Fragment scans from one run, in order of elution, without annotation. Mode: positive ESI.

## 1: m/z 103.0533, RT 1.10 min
Large, 40-100%: 77.0377. Medium, 10-40%: 95.0479 103.0522. Small, 0-10%: 75.0225 78.0423 90.9467 96.0503.

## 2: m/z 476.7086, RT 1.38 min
Large, 40-100%: 86.0956 129.1010 143.1169 157.1326 216.1202. Medium, 10-40%: 84.0791 155.0777 185.1653 208.1093 228.1322 230.1384 299.1733 327.1667 396.2099.

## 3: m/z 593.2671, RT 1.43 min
Large, 40-100%: 216.1220 332.1448 509.2227. Medium, 10-40%: 129.1027 180.0961 198.1121 203.1011 234.1359 247.1447 295.1650 333.1459 539.2298 557.2479 575.2557.

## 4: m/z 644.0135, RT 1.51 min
Large, 40-100%: 301.1095 457.2021 486.2238 644.0191. Medium, 10-40%: 235.1180 244.1059 315.1030 415.2001 450.2608 460.2030 488.1899 510.2218 527.1846 532.2487.

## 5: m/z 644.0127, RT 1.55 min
Large, 40-100%: 644.0080. Medium, 10-40%: 175.1230 216.1343 229.1446 373.1693 394.2296 414.1887 435.1842 442.2263 457.2097 468.1943 504.0726 565.4831 606.3017.

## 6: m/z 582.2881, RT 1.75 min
Large, 40-100%: 187.1073 357.1752 454.2263. Medium, 10-40%: 127.0862 129.0967 155.0797 188.1080 244.1287 268.1292 302.1228 396.1848 455.2367 511.2504 541.3068.

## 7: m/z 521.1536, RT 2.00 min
Large, 40-100%: 146.0274 188.0708. Medium, 10-40%: 148.0601 215.1396 217.0623 230.1382 241.0769 244.1295 245.0581 259.0914 261.1601 282.1418 435.2218 465.2304.

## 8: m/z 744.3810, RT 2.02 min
Large, 40-100%: 446.2094 476.2148 690.3438 744.3856. Medium, 10-40%: 129.1005 191.1161 215.1397 324.2014 458.1959 660.3367 661.3366 672.3365 673.3353 691.3413.

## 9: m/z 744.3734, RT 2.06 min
Large, 40-100%: 690.3469 744.3778. Medium, 10-40%: 127.0885 192.1053 205.0969 429.1250 446.2011 458.2090 476.2128 660.3326 672.3378 691.3483 726.3654 727.3607.

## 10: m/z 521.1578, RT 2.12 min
Large, 40-100%: 146.0259 217.0631 245.0589. Medium, 10-40%: 100.0218 102.0524 105.0008 113.0694 189.0697 241.0823 246.0647 259.0926 260.0948. Small, 0-10%: 247.0589 366.1122.

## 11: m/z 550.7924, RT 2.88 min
Large, 40-100%: 230.1126. Medium, 10-40%: 136.0748 213.0865 217.1328 231.1147 235.1432 245.1260 252.1349 337.2229 365.2178. Small, 0-10%: 155.0814 183.1486 263.1387 338.2249.

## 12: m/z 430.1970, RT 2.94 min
Large, 40-100%: 380.6640 381.1639 430.1953. Medium, 10-40%: 86.0945 199.1805 270.1304 310.1584 316.1398. Small, 0-10%: 261.1262 287.1508 360.1761 381.6718 407.6956 423.1868.

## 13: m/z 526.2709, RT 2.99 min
Large, 40-100%: 229.1544. Medium, 10-40%: 127.0844 155.0800 216.1213 217.1349 245.1262 286.1764 313.1537 341.1483 343.1667 371.1622 383.2296 389.1687 399.2029.

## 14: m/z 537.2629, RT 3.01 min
Large, 40-100%: 313.1539 361.1779 495.2396 495.7372. Medium, 10-40%: 86.0962 120.0775 214.0846 216.1203 225.1209 229.1489 314.1514 315.1662 415.2702 512.2717.

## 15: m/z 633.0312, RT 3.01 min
Large, 40-100%: 213.1227. Medium, 10-40%: 173.1279 197.1279 214.1293 229.1506 230.1133 296.1972 340.1605 453.2419 552.2891. Small, 0-10%: 261.1275 371.1547 409.2427 466.2351.

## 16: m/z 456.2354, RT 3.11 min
Large, 40-100%: 136.0748 235.1428. Medium, 10-40%: 120.0799 217.1289 219.1492 405.2080. Small, 0-10%: 102.0555 199.1114 229.1125 229.1581 236.1517 383.2257 393.1924 406.2077.

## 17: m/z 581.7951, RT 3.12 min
Large, 40-100%: 171.1470 532.2679 581.7941. Medium, 10-40%: 120.0797 396.7147 424.1805 459.2316 482.7281 483.2245 509.7787 523.7496 532.7662 573.2735 574.7874.

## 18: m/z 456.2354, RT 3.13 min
Large, 40-100%: 136.0743. Medium, 10-40%: 235.1406. Small, 0-10%: 86.0973 120.0782 137.0790 217.1329 219.1502 229.1542 247.1448 263.1411 325.1654 344.1829 405.2058 439.1848.

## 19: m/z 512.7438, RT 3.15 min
Large, 40-100%: 441.2143 441.7168 512.7501. Medium, 10-40%: 136.0747 245.1164 336.1522 350.1439 391.6786 392.1769 407.6792 442.2145 463.2088 464.2159 464.7186.

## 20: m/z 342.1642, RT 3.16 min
Large, 40-100%: 136.0740 310.1451. Medium, 10-40%: 120.0743 191.0866 197.0714 216.0944 242.0880 267.1127 281.1525 301.1340 311.1519 314.1772 319.1654 339.1657.

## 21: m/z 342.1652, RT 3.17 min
Large, 40-100%: 91.0527 136.0756 223.0911 265.1354 274.0903 276.1213 297.1317 304.1073 338.1517 338.6548. Medium, 10-40%: 120.0806 147.0443 301.0834 310.1428.

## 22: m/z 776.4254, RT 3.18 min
Large, 40-100%: 245.1125. Medium, 10-40%: 246.1161 296.1989 331.1587 583.3255 707.4159 725.4211. Small, 0-10%: 86.0952 120.0814 230.1129 395.2643 455.2635 626.3514 708.4077.

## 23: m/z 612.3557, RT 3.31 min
Large, 40-100%: 199.1416 245.1082 344.1810 583.3198. Medium, 10-40%: 171.1510 197.1281 199.1073 227.1051 229.1154 342.1794 455.2669 456.2847 566.2929 584.3327.

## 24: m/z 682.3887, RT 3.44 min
Large, 40-100%: 360.1929. Medium, 10-40%: 86.0943 226.1195 227.1441 263.1377 296.2005 340.1646 422.2412 425.2455 430.7538 537.3060 542.7544 609.6885 621.3153.

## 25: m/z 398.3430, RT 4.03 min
Large, 40-100%: 398.3401. Medium, 10-40%: 98.0980 149.0139. Small, 0-10%: 133.9751 144.0462 157.9674 174.0894 175.0649 209.1300 249.8828 251.0217 263.0919 331.2104 345.2254.

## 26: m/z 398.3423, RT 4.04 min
Large, 40-100%: 398.3432. Medium, 10-40%: 209.1128 253.0703. Small, 0-10%: 162.9189 215.1129 229.9233 238.8555 241.0293 263.8665 281.8885 296.9396 304.0082 376.3547 396.3233.

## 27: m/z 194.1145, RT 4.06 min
Large, 40-100%: 107.0486 135.0443. Medium, 10-40%: 194.1164. Small, 0-10%: 97.0095 98.0567 108.0499 108.9965 123.0003 134.8431 136.0465.

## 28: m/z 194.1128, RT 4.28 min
Large, 40-100%: 107.0499 135.0438. Medium, 10-40%: 108.0514. Small, 0-10%: 80.0493 81.9342 97.9899 102.9736 106.8751 134.9395 135.0921 139.0368 146.0588 186.9220 187.0713.

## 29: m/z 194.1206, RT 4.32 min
Large, 40-100%: 107.0487 135.0432. Medium, 10-40%: 154.0734 160.9251. Small, 0-10%: 98.9726 99.9861 108.0491 113.9378 131.9790 141.0222 146.0250 149.1037 162.0791 183.9061.

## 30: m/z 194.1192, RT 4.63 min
Large, 40-100%: 107.0487 135.0429. Medium, 10-40%: 136.9288. Small, 0-10%: 91.0520 98.0613 114.9167 116.9309 124.1124 136.0470 151.0365 173.0294 176.9397 185.0491 194.1178.

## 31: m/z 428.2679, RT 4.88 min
Large, 40-100%: 355.2621. Medium, 10-40%: 356.2657. Small, 0-10%: 147.1145 185.1311 199.1470 213.1627 227.1804 245.1531 273.1812 319.2430 337.2546 357.2725 373.2736 411.2211.

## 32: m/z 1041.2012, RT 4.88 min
Large, 40-100%: 373.2730 632.4109 632.9142 855.5303. Medium, 10-40%: 355.2626 374.2751 623.4097 623.9103 633.4160 633.9197 817.5856 818.5841 837.0629 856.5355.

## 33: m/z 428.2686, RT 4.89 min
Large, 40-100%: 355.2624. Medium, 10-40%: 356.2658. Small, 0-10%: 147.1148 159.1161 199.1482 213.1634 227.1420 227.1807 245.1516 337.2517 373.2728 374.2773 393.2066 411.2194.

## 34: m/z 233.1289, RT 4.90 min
Large, 40-100%: 206.1128 224.1223. Medium, 10-40%: 81.0706 93.0690 105.0672 107.0829 131.0877 177.0935 186.0936 190.0877 191.0966 193.0399 215.1217 233.1287.

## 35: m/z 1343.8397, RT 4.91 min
Large, 40-100%: 839.5648 840.5684. Medium, 10-40%: 431.2751 432.2814 841.5726. Small, 0-10%: 449.2863 842.5701.

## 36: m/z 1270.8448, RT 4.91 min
Large, 40-100%: 861.5452 862.5515. Medium, 10-40%: 453.2581 863.5511. Small, 0-10%: 454.2670 858.5355 864.5508 879.5522.

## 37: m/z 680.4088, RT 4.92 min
Large, 40-100%: 355.2611 373.2750. Medium, 10-40%: 356.2671 374.2740 410.7595 447.2442 465.2434 623.4067 651.3889. Small, 0-10%: 410.2638 419.2617 428.7665 632.4177 651.8939.

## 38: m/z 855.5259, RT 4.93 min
Large, 40-100%: 447.2440 465.2516 855.5307. Medium, 10-40%: 453.2576 466.2522 483.2652. Small, 0-10%: 169.1319 260.1477 355.2503 431.2788 448.2489 456.2532 718.1090 766.2870.

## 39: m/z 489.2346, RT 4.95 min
Large, 40-100%: 429.2339 431.2772 447.2413 465.2525. Medium, 10-40%: 80.9468 349.1673 355.2588 393.2098 411.2176 433.2340 448.2452 453.2582 456.2437 483.2751.

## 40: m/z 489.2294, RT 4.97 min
Large, 40-100%: 431.2744 447.2429 465.2487. Medium, 10-40%: 80.9469 145.1015 338.2566 355.2619 411.2498 432.2959 433.2402 448.2480 453.2687 466.2506 483.2677.

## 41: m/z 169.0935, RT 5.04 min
Large, 40-100%: 84.9577. Medium, 10-40%: 87.0540 127.9826 141.9709. Small, 0-10%: 82.9796 106.9583 125.9352 169.0947.

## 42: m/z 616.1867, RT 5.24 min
Large, 40-100%: 84.0436 105.9836 200.9526 201.9212 227.8931 259.9450 308.9249 330.8631 394.8231 477.9832 507.7633 540.0106 557.1593 558.1660.

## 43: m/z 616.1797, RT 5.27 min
Large, 40-100%: 393.9626 455.9839 540.0007 558.0109. Medium, 10-40%: 130.0380 247.9177 289.9404 301.0061 310.3729 314.8967 333.9463 338.9624 376.7995 572.0977.

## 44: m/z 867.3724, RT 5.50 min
Large, 40-100%: 453.1692. Medium, 10-40%: 454.1707 455.1668. Small, 0-10%: 423.2671 437.1984 453.3816 454.4197 579.7278 648.7682.

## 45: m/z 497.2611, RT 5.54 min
Large, 40-100%: 83.0583 437.1944. Medium, 10-40%: 84.0600 90.9758 124.9922 142.9975 152.8921 275.0668 303.8438 318.2953 415.7845 438.1926 471.1699. Small, 0-10%: 211.0212.

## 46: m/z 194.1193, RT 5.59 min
Large, 40-100%: 107.0477 135.0424. Medium, 10-40%: 121.0297 194.1166. Small, 0-10%: 120.9314 139.0720 142.9369 149.1034 149.9481 150.1049 172.9756.

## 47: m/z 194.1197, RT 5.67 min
Large, 40-100%: 107.0482 135.0417. Small, 0-10%: 83.0605 90.9689 116.9940 119.0858 123.9637 133.0698 134.9419 135.0666.

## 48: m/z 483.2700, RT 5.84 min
Large, 40-100%: 437.2647. Medium, 10-40%: 157.0094 161.1397 438.2677. Small, 0-10%: 209.9209 320.0871 335.0446 339.1121 342.8739 359.2602 369.0063 406.0024 409.1656 437.3172.

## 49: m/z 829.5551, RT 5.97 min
Large, 40-100%: 437.2634. Medium, 10-40%: 415.2851 437.1945 438.1951 438.2673. Small, 0-10%: 416.2917 433.2929 439.1907 439.2669 455.2693 757.5155 758.5103 825.5456 829.5563.

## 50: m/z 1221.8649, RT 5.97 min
Large, 40-100%: 437.2630 829.5551 830.5599. Medium, 10-40%: 438.2671 824.5436 825.5463 831.5597. Small, 0-10%: 439.2607 456.2726 757.5110 823.5453 826.5390 828.5460 832.5638.

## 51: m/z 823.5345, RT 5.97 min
Large, 40-100%: 431.2450 437.2644 449.2567 823.5397. Medium, 10-40%: 357.2759 415.2832 432.2524 437.1948 467.2713 627.4035 627.8993. Small, 0-10%: 450.2705 468.2662 628.9073.

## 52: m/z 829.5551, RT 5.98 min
Large, 40-100%: 437.2627. Medium, 10-40%: 437.1902 438.2679. Small, 0-10%: 357.2755 415.2870 416.2913 416.7023 438.2010 439.2615 440.2756 455.2737 627.9088 825.5540 829.5519.

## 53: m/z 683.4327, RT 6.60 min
Large, 40-100%: 683.4327. Medium, 10-40%: 341.0417 480.8908. Small, 0-10%: 207.0260 226.9522 242.9454 272.9797 301.2292 311.2262 345.9536 357.1728 411.1147 454.7595 518.0070.

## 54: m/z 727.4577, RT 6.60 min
Large, 40-100%: 727.4583. Medium, 10-40%: 200.9502 226.9505 250.8826 252.8738 320.8593 403.1727 406.8218 543.9421. Small, 0-10%: 158.9607 174.9491 332.9023 334.1464 389.8472.

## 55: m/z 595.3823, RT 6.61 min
Large, 40-100%: 595.3837. Medium, 10-40%: 184.8905 200.9499. Small, 0-10%: 185.8870 190.9193 252.8709 257.1347 278.0360 284.8395 312.2892 322.9633 323.9166 470.2381 479.2304.

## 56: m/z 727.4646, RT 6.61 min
Large, 40-100%: 727.4647. Medium, 10-40%: 226.9502 252.8724 320.8537. Small, 0-10%: 335.9206 336.9300 345.2344 354.0757 488.3355 540.8239 591.5203 611.2108 643.1545 724.3715.

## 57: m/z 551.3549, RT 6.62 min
Large, 40-100%: 551.3577. Medium, 10-40%: 200.9447 244.8448 299.9693 303.1243 345.2449 437.2663 450.3719. Small, 0-10%: 136.1130 215.0884 251.1245 291.9690 315.2057 481.3322.

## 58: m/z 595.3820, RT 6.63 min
Large, 40-100%: 595.3844. Medium, 10-40%: 184.8896 312.3217. Small, 0-10%: 83.0600 90.9742 145.0638 200.9490 230.9501 238.9219 252.1670 252.8565 321.1514 341.3601 515.3609.

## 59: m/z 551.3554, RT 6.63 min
Large, 40-100%: 551.3566. Small, 0-10%: 149.0626 218.0706 223.0943 260.8990 345.2069 413.1881 437.2722 441.3690 487.4086 512.3145 519.3328 548.0547 548.5549.

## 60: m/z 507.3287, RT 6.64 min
Large, 40-100%: 507.3321. Small, 0-10%: 156.0740 178.0616 186.0837 186.8903 243.1160 259.9540 283.2515 407.2522 437.1909 487.2593 491.2251 504.2971 504.4310.

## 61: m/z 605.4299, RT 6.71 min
Large, 40-100%: 200.9507 605.4279. Small, 0-10%: 128.9533 182.8938 191.1066 216.9216 264.9289 268.2422 321.8780 325.7980 344.8219 401.2719 443.2393 602.3758.

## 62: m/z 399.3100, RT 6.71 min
Large, 40-100%: 399.3082. Medium, 10-40%: 311.3034. Small, 0-10%: 81.0658 95.0865 98.0864 156.1808 184.8850 319.2835 329.1570 329.2019 342.2129 357.1556 373.9558 397.2921.

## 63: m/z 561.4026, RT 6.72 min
Large, 40-100%: 378.8484 398.1897 559.1285. Medium, 10-40%: 90.9778 168.9372 214.0015 260.1328 292.8810 345.1360 357.1468 407.2769 421.3091 515.0349 559.3970.

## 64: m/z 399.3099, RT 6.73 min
Large, 40-100%: 399.3071. Small, 0-10%: 110.0987 127.9582 128.9502 149.1355 173.1316 184.8879 190.0474 223.0999 230.2481 250.0612 315.1530 335.2879 397.2815.

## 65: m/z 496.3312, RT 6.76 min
Large, 40-100%: 90.9751 158.9635 226.9497. Medium, 10-40%: 83.0589 147.1189 173.0912 186.8806 226.8774 347.1777 441.3288 451.6501 454.2677 493.3484 496.3253.

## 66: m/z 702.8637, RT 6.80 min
Large, 40-100%: 226.9516. Medium, 10-40%: 90.9747 158.9620 252.8671 362.8549 362.9298. Small, 0-10%: 132.9880 307.0715 316.8753 442.1528 501.1424 549.2040 583.1648 660.5612.

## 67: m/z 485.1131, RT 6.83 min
Large, 40-100%: 485.1123. Medium, 10-40%: 90.9786 158.9620 223.0555 228.2255 302.3051 409.0567 437.2619 438.2722. Small, 0-10%: 256.2984 263.1584 288.2384 313.0987 415.1494.

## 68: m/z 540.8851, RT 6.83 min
Large, 40-100%: 200.9515. Medium, 10-40%: 158.9629 184.8914 311.2887. Small, 0-10%: 119.0855 161.0992 201.9578 226.8713 226.9492 250.8900 252.8748 309.2719 336.9241 403.2402.

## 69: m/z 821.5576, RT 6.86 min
Large, 40-100%: 821.5547. Medium, 10-40%: 90.9784 146.9879 200.9517 226.9519 280.9137 661.0550 714.7771 758.6779 779.2779. Small, 0-10%: 378.9212 546.9473 706.8160 713.1978.

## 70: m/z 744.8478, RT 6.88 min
Large, 40-100%: 200.9510. Medium, 10-40%: 336.9262 404.9133. Small, 0-10%: 83.0607 230.9859 264.9273 287.1962 338.0363 404.8445 472.9034 507.3649 510.2557 611.0123 613.2717.

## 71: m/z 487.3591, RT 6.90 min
Large, 40-100%: 487.3601. Medium, 10-40%: 80.9498 90.9753 128.9537 438.2652. Small, 0-10%: 158.9665 216.9295 230.2372 261.1294 262.8758 287.0394 331.2328 354.0947 484.4705.

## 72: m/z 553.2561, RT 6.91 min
Large, 40-100%: 550.6306 553.2595. Medium, 10-40%: 419.1784 551.6283. Small, 0-10%: 90.9789 158.9583 200.9454 226.9500 267.1396 268.0252 285.1111 420.1805 488.0936 551.7549.

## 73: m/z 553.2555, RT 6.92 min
Large, 40-100%: 553.2564. Medium, 10-40%: 550.6296 551.6360. Small, 0-10%: 80.9477 128.9504 158.9616 185.1529 216.9267 226.9512 239.0256 419.1815 420.1812 489.3547 514.3791.

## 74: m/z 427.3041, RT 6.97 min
Large, 40-100%: 90.9760 158.9615 425.2887 427.3022. Medium, 10-40%: 167.1050 184.8904 185.8927 203.0634 226.9495 315.1204 316.1185. Small, 0-10%: 213.0844 301.1355 312.8363.

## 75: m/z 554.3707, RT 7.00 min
Large, 40-100%: 551.6318 554.3705. Medium, 10-40%: 90.9751 158.9608 216.9170 226.9501 247.1313 419.1949 437.2574 438.2691 448.2931 519.0615 550.6280 552.6324.

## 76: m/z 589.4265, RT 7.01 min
Large, 40-100%: 589.4300. Medium, 10-40%: 541.4113 547.4139. Small, 0-10%: 128.9505 187.0741 233.1080 250.8841 252.8701 253.8760 284.9307 320.8621 438.1952 558.0170 586.4297.

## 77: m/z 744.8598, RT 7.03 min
Large, 40-100%: 200.9555 336.9282. Medium, 10-40%: 158.9674 226.9565. Small, 0-10%: 161.0180 185.8896 210.0534 247.1669 268.9432 336.8609 404.8423 404.9250 496.8582 677.4478.

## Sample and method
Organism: Cutibacterium acnes
Acquired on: maXis
Material: bacterial culture
Medium: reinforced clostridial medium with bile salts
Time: 72 h anaerobic incubation
Method: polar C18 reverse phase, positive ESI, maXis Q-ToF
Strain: Propionibacterium acnes HL063PA1
Extract: methanol
Study: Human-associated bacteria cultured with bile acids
